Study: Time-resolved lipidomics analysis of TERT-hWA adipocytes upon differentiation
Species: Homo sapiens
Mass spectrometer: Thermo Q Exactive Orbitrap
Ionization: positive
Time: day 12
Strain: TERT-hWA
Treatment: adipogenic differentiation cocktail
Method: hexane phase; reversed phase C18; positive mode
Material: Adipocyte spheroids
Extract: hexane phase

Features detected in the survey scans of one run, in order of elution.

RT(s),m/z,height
269,459.2663,2.7e5
269,476.2931,2.4e5
269,355.2270,2.0e5
269,513.3880,8.6e4
269,282.2794,8.5e4
269,348.8254,5.0e4
269,391.3420,4.8e4
269,253.2162,2.7e4
269,470.2460,2.4e4
272,425.3054,2.2e5
272,470.3639,1.1e5
272,271.0329,6.5e4
272,500.3951,2.0e4
274,364.3423,4.3e5
274,315.0452,1.4e5
274,347.3158,9.5e4
274,317.0423,9.2e4
274,491.3743,8.6e4
274,350.8222,3.2e4
274,257.2670,2.4e4
274,788.5370,2.2e4
277,469.3618,8.0e4
277,385.2353,7.3e4
277,393.3771,4.1e4
280,431.3846,9.9e4
280,494.1734,9.1e4
280,498.2776,4.0e4
280,480.3893,2.6e4
280,390.7992,2.5e4
280,303.2317,2.4e4
280,422.3035,2.4e4
280,338.2540,2.2e4
282,348.3474,2.0e5
282,303.2896,1.8e5
282,325.2715,4.6e4
282,409.3140,4.4e4
282,876.6623,3.8e4
282,272.9445,3.2e4
282,744.5115,2.6e4
282,317.8857,2.0e4
285,374.2219,3.2e5
285,353.2481,2.9e5
285,352.2403,2.7e5
285,390.1960,2.0e5
285,397.2981,7.2e4
285,415.2494,6.9e4
285,832.6359,3.3e4
285,450.3799,2.9e4
285,302.2328,2.9e4
285,284.2070,2.6e4
285,340.9315,2.3e4
287,276.2172,2.5e4
287,266.8497,2.0e4
290,472.3790,1.7e5
290,371.2582,7.2e4
290,384.3837,4.0e4
290,318.1912,3.1e4
290,288.2535,2.3e4
293,902.3952,3.6e5
293,930.4265,3.3e5
293,788.6096,4.9e4
293,326.3055,3.2e4
293,269.1749,3.0e4
293,272.1494,2.8e4
293,406.7845,2.8e4
293,404.8214,2.7e4
293,684.8039,2.4e4
293,274.1649,2.3e4
293,418.8101,2.1e4
295,363.2527,1.6e5
295,386.3267,7.6e4
295,341.2687,6.4e4
295,373.0695,3.5e4
295,255.1955,3.4e4
295,484.8010,3.1e4
295,934.5668,3.0e4
298,376.0602,7.1e4
298,519.3717,6.5e4
298,492.8845,3.3e4
298,367.2821,3.1e4
298,552.7886,2.4e4
298,320.2070,2.3e4
298,429.8440,2.2e4
301,431.3846,2.5e5
301,425.3054,1.4e5
301,927.5026,6.2e4
301,338.3419,4.8e4
301,744.5832,4.7e4
301,392.3370,4.4e4
301,368.8717,2.7e4
301,375.0666,2.6e4
301,375.8443,2.2e4
303,470.8123,5.9e4
303,700.5568,4.8e4
303,362.3264,4.6e4
303,416.8129,4.4e4
303,291.8715,3.1e4
303,422.3040,3.0e4
303,346.2225,3.0e4
303,265.1800,2.9e4
303,465.2982,2.9e4
303,299.1467,2.6e4
303,408.9193,2.6e4
306,415.2248,1.5e5
306,406.3295,1.3e5
306,384.3475,1.3e5
306,429.4056,1.3e5
306,656.5315,5.2e4
306,434.3257,4.8e4
306,334.8371,4.3e4
306,549.9183,4.0e4
306,269.0746,3.4e4
306,343.2844,3.3e4
306,911.5274,2.9e4
309,411.2898,2.2e5
309,421.2740,1.7e5
309,451.2821,1.1e5
309,385.2739,5.5e4
309,681.4950,5.3e4
309,365.2664,4.8e4
309,444.3231,4.2e4
309,282.2280,3.9e4
309,906.5731,3.9e4
309,339.3259,3.4e4
309,372.2569,3.4e4
309,505.3900,3.2e4
309,294.2641,3.1e4
309,357.2825,2.7e4
309,384.2074,2.7e4
309,290.2328,2.4e4
311,317.3051,3.7e5
311,362.3630,2.6e5
311,339.2874,8.4e4
311,612.5047,5.3e4
311,298.3106,4.3e4
311,374.3269,4.0e4
311,399.2656,3.5e4
311,558.8575,3.5e4
311,259.1232,3.3e4
311,294.2276,2.3e4
314,572.4318,2.4e5
314,656.2265,2.1e5
314,402.3580,1.3e5
314,357.3001,6.2e4
314,637.4688,5.8e4
314,659.4818,5.4e4
314,536.1661,4.7e4
314,344.2278,4.4e4
314,290.1963,3.7e4
314,344.1047,3.5e4
314,371.1012,3.2e4
317,255.0589,1.7e5
317,368.8830,8.7e4
317,358.8541,7.5e4
317,302.1965,6.9e4
317,406.3522,4.5e4
317,538.8001,4.3e4
317,317.1152,4.2e4
317,462.1468,4.0e4
317,412.4154,3.7e4
317,353.3417,3.5e4
317,406.7849,3.1e4
317,276.2171,2.9e4
319,344.8659,8.6e4
319,568.4785,5.3e4
319,281.2476,5.0e4
319,488.3741,4.8e4
319,326.2540,3.9e4
319,703.5084,3.8e4
319,427.8471,3.8e4
319,410.2749,3.5e4
319,262.2531,2.9e4
319,562.8174,2.9e4
322,399.2896,3.2e5
322,354.8946,9.2e4
322,412.8535,8.9e4
322,546.8317,8.0e4
322,480.8411,7.6e4
322,351.0996,7.2e4
322,329.3526,7.2e4
322,402.8248,6.8e4
322,615.4558,6.8e4
322,548.8286,6.2e4
322,418.3803,5.8e4
322,257.1361,5.5e4
322,290.2844,5.4e4
322,257.1903,4.8e4
322,447.9046,4.4e4
322,340.3939,4.2e4
322,314.1963,3.5e4
322,527.9049,3.5e4
322,260.1859,3.5e4
322,464.3945,3.4e4
322,606.7876,3.4e4
322,388.2546,3.2e4
322,483.3780,3.1e4
322,264.8527,2.7e4
325,310.3105,1.9e5
325,342.8689,1.4e5
325,383.2045,1.1e5
